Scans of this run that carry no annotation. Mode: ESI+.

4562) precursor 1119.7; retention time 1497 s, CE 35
strong (>30%): 810.6 1084.3 611.6 523.1 726.4 973.6 1100.9 1102.2 679.8 881.7 962.5
medium (5-30%): 895.4 894.4 754.5

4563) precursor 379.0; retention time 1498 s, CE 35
strong (>30%): 311.0 310.0

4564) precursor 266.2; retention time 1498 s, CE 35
strong (>30%): 238.0 202.1
medium (5-30%): 250.9 249.0 250.2 239.0 174.1 167.1 166.1 203.1
weak (<5%): 248.1

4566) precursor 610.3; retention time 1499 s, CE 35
strong (>30%): 397.2 448.2
medium (5-30%): 398.2 449.2 577.3 195.1 436.1 365.2 368.3 578.4 236.2 366.2

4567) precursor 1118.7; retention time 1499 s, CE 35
strong (>30%): 894.4 1100.3 910.6
medium (5-30%): 668.6 938.2 1046.2 724.4

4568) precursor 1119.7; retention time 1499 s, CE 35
strong (>30%): 1046.0 1092.6 894.0 790.9 667.2 895.4 956.0
medium (5-30%): 1034.7 760.1

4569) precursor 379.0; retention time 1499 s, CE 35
strong (>30%): 311.0 310.0

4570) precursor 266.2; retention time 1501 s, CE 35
strong (>30%): 237.9 202.1
medium (5-30%): 251.1 249.1 166.1
weak (<5%): 223.1

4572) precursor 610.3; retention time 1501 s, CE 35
strong (>30%): 397.2 448.2
medium (5-30%): 398.3 449.2 577.3 436.1 195.1 365.3 368.1 578.3 236.3 366.2

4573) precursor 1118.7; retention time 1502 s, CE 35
strong (>30%): 821.3 489.3 606.0 822.1 913.2 920.6 1059.8 993.7

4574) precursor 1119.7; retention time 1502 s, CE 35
strong (>30%): 821.8
medium (5-30%): 1088.3 613.7 674.3 877.2 1101.3 696.9 893.2 762.2 1008.5 810.8
weak (<5%): 1054.1

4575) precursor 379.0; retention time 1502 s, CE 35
strong (>30%): 311.0 310.0

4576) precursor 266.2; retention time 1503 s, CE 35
strong (>30%): 238.0 202.0
medium (5-30%): 250.9 166.1 249.1 167.1 248.2 250.0 174.1 203.1
weak (<5%): 222.7

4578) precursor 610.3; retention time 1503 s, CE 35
strong (>30%): 448.3 397.3 398.2
medium (5-30%): 449.3 577.3 195.1 436.2 368.2 365.3 578.4 236.2 366.3

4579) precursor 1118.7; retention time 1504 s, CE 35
strong (>30%): 1086.5 1052.2 775.4
medium (5-30%): 920.4 562.5 354.1 681.4
weak (<5%): 953.3

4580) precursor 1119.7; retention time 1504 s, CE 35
strong (>30%): 822.3 640.1
medium (5-30%): 497.0 1037.2 614.5 1101.1 561.3 811.4 722.2 797.2 667.5

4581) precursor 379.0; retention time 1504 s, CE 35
strong (>30%): 311.0 310.0

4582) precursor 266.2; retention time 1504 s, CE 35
strong (>30%): 238.1 202.0
medium (5-30%): 251.1 249.2 166.0 248.2 173.9 250.3 167.1
weak (<5%): 224.2

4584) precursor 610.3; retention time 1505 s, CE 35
strong (>30%): 448.2 397.3
medium (5-30%): 398.2 449.2 577.3 436.2 195.1 365.2 368.2 578.4 236.2 366.2

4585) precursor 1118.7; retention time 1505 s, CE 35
strong (>30%): 976.2 1068.9 668.8
medium (5-30%): 960.1 576.7 964.5 696.2 648.0

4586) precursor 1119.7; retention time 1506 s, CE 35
strong (>30%): 1101.3 486.6 893.2 921.3
medium (5-30%): 822.8

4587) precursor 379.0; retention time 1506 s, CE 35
strong (>30%): 311.0 310.0

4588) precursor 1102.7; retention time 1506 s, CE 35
strong (>30%): 665.3 666.3 647.3
medium (5-30%): 1084.6 485.3 1083.6 486.2 648.3 1044.4 1043.5 607.3 892.4 971.4 893.4

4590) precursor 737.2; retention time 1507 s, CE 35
strong (>30%): 369.0
medium (5-30%): 351.1 207.2

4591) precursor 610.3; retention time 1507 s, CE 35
strong (>30%): 397.3 448.2
medium (5-30%): 398.2 577.3 449.2 195.1 436.2 368.2 365.3 578.3 236.2
weak (<5%): 366.3

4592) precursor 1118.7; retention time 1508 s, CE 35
strong (>30%): 325.5 1034.6 822.5 776.7 381.4 1081.7 528.2

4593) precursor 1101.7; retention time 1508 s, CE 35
strong (>30%): 665.2 647.3 1083.6
medium (5-30%): 485.3 1043.4 607.3 486.2 891.5 988.4 970.5 504.4 339.1

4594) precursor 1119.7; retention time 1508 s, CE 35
strong (>30%): 359.2 839.9 878.7 1022.8 1075.9 795.6 1083.2 962.3

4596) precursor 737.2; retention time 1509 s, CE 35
strong (>30%): 369.0
medium (5-30%): 351.1 207.1

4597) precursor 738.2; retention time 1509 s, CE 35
strong (>30%): 369.1 370.1
medium (5-30%): 352.1 351.0 207.1
weak (<5%): 208.1

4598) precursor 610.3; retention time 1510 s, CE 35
strong (>30%): 397.3 448.2
medium (5-30%): 449.2 398.3 577.3 195.1 436.1 368.2 578.3 365.3 236.2 366.2
weak (<5%): 592.2

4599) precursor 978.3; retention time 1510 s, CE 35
strong (>30%): 866.9 933.6 736.8 816.1 963.1 592.6 898.1 831.2 369.4 625.7 724.6
medium (5-30%): 950.2 862.0 576.4

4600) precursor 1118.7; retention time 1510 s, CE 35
strong (>30%): 874.5 894.3 937.8
medium (5-30%): 872.6

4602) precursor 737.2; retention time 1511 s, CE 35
strong (>30%): 369.2
medium (5-30%): 351.1 207.1

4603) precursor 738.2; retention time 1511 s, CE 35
strong (>30%): 370.2 369.1
medium (5-30%): 352.1 207.0 351.1 208.2
weak (<5%): 640.2 583.5

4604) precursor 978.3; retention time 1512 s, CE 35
strong (>30%): 737.0 942.6 742.8 941.3 959.1
medium (5-30%): 369.2 362.9 844.3 815.4 943.6 960.4 798.3 717.8 920.5

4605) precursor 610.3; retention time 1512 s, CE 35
strong (>30%): 397.3 448.2
medium (5-30%): 398.3 577.3 449.3 195.1 436.2 368.2 365.2 578.4 236.2
weak (<5%): 366.3

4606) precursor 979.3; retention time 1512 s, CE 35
strong (>30%): 762.6 789.7 737.7 949.1 563.5 832.5 805.5 725.1 951.1 960.3 886.3
medium (5-30%): 831.3 961.4 816.4

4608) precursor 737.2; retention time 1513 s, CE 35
strong (>30%): 369.0
medium (5-30%): 207.1 351.1

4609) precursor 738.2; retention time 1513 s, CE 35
strong (>30%): 370.1 369.0
medium (5-30%): 207.2 208.2

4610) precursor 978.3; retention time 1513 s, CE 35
strong (>30%): 736.6 952.7 959.2 369.1 824.3 668.5 950.3
medium (5-30%): 817.5 816.4 780.4 515.2 880.4 709.5 583.6

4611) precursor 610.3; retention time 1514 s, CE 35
strong (>30%): 448.2 397.2
medium (5-30%): 398.3 577.3 449.2 195.1 436.2 365.3 368.2 578.4 236.2
weak (<5%): 366.3

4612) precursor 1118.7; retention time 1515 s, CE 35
strong (>30%): 934.4 1100.5
medium (5-30%): 908.9 506.5

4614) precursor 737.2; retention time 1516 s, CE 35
strong (>30%): 369.0
medium (5-30%): 351.1 207.1

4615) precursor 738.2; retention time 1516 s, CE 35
strong (>30%): 370.1 369.0
medium (5-30%): 351.2 352.2 207.2 208.2
weak (<5%): 719.8

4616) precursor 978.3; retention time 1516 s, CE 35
strong (>30%): 830.3 578.5 929.6 831.1 813.3 859.3 736.8 903.6 821.3 647.0 860.4 950.6 871.1 765.7

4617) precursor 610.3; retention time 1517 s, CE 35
strong (>30%): 397.2 448.2
medium (5-30%): 449.2 398.2 577.3 436.1 195.1 368.2 365.2 578.4 236.2 366.2

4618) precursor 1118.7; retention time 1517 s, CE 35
strong (>30%): 956.3 339.9 1031.0 320.2 1100.4
medium (5-30%): 938.2 906.7 430.7

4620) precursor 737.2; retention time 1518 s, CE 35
strong (>30%): 369.0
medium (5-30%): 351.1 207.2

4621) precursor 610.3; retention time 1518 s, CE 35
strong (>30%): 397.3 448.2 398.3 449.3
medium (5-30%): 577.3 195.1 368.1 365.2 436.1 578.4 236.2 366.3 592.2

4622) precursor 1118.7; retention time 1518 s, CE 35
strong (>30%): 956.0 1091.5 358.2
medium (5-30%): 894.1 598.9

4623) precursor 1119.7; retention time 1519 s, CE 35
strong (>30%): 1066.4
medium (5-30%): 779.6 905.0 1076.7 666.6 1038.6 768.2
weak (<5%): 795.1

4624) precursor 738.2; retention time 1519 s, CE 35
strong (>30%): 369.0 370.0
medium (5-30%): 681.4 207.2 351.2 208.2 352.1 719.6 670.0
weak (<5%): 720.6

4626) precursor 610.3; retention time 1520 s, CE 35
strong (>30%): 397.3 448.2
medium (5-30%): 398.3 449.3 577.3 195.1 436.2 368.1 578.2 365.3 236.3 366.3
weak (<5%): 437.3

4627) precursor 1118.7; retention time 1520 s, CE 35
strong (>30%): 1100.4 729.5 1053.1 583.4 1091.8
medium (5-30%): 679.2

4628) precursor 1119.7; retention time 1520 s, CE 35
strong (>30%): 1055.7 777.6 1101.2 1091.7 913.5
medium (5-30%): 827.3 894.6 1016.2 999.4

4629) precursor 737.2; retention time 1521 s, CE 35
strong (>30%): 369.1
medium (5-30%): 351.2 207.2
weak (<5%): 680.2

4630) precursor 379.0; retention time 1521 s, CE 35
strong (>30%): 311.0 310.0

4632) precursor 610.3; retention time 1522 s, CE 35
strong (>30%): 397.3 448.2
medium (5-30%): 398.3 449.2 577.3 436.1 195.1 368.2 365.2 578.3 236.2
weak (<5%): 366.2

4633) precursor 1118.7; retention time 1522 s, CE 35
strong (>30%): 648.8 989.2 924.2
medium (5-30%): 858.2

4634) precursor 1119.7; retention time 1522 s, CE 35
strong (>30%): 575.5 827.4
medium (5-30%): 610.7 519.6 751.9 540.8 932.2 525.7 777.5 689.6 976.0
weak (<5%): 893.2

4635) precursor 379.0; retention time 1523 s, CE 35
strong (>30%): 311.0 310.2

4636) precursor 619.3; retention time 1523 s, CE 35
strong (>30%): 575.2 601.1 452.2

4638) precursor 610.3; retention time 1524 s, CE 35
strong (>30%): 448.2 397.3 398.3
medium (5-30%): 449.3 577.3 436.1 195.2 365.3 368.2 578.3 236.2
weak (<5%): 366.3 437.3

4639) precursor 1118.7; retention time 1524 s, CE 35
strong (>30%): 607.6 793.4 989.0 1054.3 1086.1
medium (5-30%): 1055.7 716.0 763.4

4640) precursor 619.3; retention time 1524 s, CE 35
strong (>30%): 575.1 601.2 452.2
weak (<5%): 460.2

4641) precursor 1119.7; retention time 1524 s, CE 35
strong (>30%): 708.2 466.3 1083.5 877.4 809.5 1101.5 922.0
medium (5-30%): 1092.3

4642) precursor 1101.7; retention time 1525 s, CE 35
strong (>30%): 665.2
medium (5-30%): 1083.6 647.3 485.3 1043.4 607.3 486.4 891.4 970.6 892.4
weak (<5%): 632.3 988.4 504.2

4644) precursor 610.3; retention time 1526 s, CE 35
strong (>30%): 448.3 397.3
medium (5-30%): 449.2 398.3 577.3 195.2 436.1 365.3 368.2 578.3 236.2
weak (<5%): 366.3 592.3

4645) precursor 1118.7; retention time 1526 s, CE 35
strong (>30%): 720.6 956.8 1027.1 751.0 946.4 749.7 604.7
medium (5-30%): 354.1 1018.7 682.7

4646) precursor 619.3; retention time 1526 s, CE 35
strong (>30%): 575.2 601.2 452.3
weak (<5%): 496.1

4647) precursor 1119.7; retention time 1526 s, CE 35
strong (>30%): 1031.2 992.7 416.4 1020.8 946.6 1008.5
medium (5-30%): 991.0 452.0 751.4 810.8

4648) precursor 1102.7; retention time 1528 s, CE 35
strong (>30%): 665.3 666.3 1084.6
medium (5-30%): 648.4 1044.5 647.3 486.1 1083.6 485.3 607.3 892.5 1043.3 339.2 598.3

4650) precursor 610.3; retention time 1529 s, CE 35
strong (>30%): 397.2 448.2
medium (5-30%): 449.2 398.2 577.2 195.1 436.1 365.2 368.2 578.3 236.2

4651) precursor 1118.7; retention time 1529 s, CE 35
strong (>30%): 963.0 765.2 1074.3 827.4 627.0 370.7

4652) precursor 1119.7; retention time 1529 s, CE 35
strong (>30%): 734.4
medium (5-30%): 960.9 957.5 719.8 989.1 993.0 1044.0 772.4 1055.5 955.6 1091.7
weak (<5%): 925.2

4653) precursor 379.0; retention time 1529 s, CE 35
strong (>30%): 311.0 310.1

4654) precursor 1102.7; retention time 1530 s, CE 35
strong (>30%): 665.3 666.3 1084.7
medium (5-30%): 647.3 648.3 485.3 1044.4 486.4 892.4 1083.5 607.3 1043.4 1074.4 971.6

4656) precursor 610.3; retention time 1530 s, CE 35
strong (>30%): 448.2 397.3
medium (5-30%): 449.2 398.3 577.3 195.1 436.2 365.3 368.2 578.3 236.2
weak (<5%): 366.2

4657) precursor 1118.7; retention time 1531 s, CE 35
strong (>30%): 825.3 956.5 775.1 558.5
medium (5-30%): 665.3 751.2 1013.8 515.2 1100.8

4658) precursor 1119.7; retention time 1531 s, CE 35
strong (>30%): 751.4 729.1 876.5 1064.9 1091.3 1073.4
medium (5-30%): 1071.4 1034.4

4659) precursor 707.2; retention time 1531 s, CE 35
strong (>30%): 369.1 339.0 207.2
medium (5-30%): 351.1 321.2 595.4

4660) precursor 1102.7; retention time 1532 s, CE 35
strong (>30%): 665.3 666.2
medium (5-30%): 647.2 1084.7 485.2 1083.6 486.2 648.3 1043.4 892.4 1044.5 607.3 891.3 339.1

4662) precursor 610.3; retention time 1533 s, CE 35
strong (>30%): 397.3 448.2
medium (5-30%): 398.3 449.2 577.3 436.1 195.1 365.3 578.4 368.2 236.2 366.2

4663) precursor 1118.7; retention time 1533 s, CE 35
strong (>30%): 776.3 762.6 956.1 775.4 892.6 906.5 751.5 972.2
medium (5-30%): 902.2 391.2 794.6 937.9 370.1

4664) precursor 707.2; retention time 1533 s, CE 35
strong (>30%): 369.1 339.1 207.1
medium (5-30%): 351.0 321.1
weak (<5%): 595.5

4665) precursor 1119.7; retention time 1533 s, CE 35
strong (>30%): 1104.4
medium (5-30%): 577.8 649.4 957.4 453.1 543.6 893.6 751.1 621.3 952.8

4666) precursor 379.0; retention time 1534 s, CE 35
strong (>30%): 311.0
medium (5-30%): 310.0

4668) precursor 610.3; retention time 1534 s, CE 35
strong (>30%): 397.3 448.2
medium (5-30%): 398.4 449.3 577.3 195.2 436.2 368.2 365.3 578.3 236.1
weak (<5%): 366.3

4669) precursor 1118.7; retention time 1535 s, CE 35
strong (>30%): 1100.4 666.3 678.5 687.6 391.2 955.9 1060.7
medium (5-30%): 751.2 627.1

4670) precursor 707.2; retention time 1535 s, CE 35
strong (>30%): 369.0 339.1
medium (5-30%): 207.1 351.2 595.4 321.0
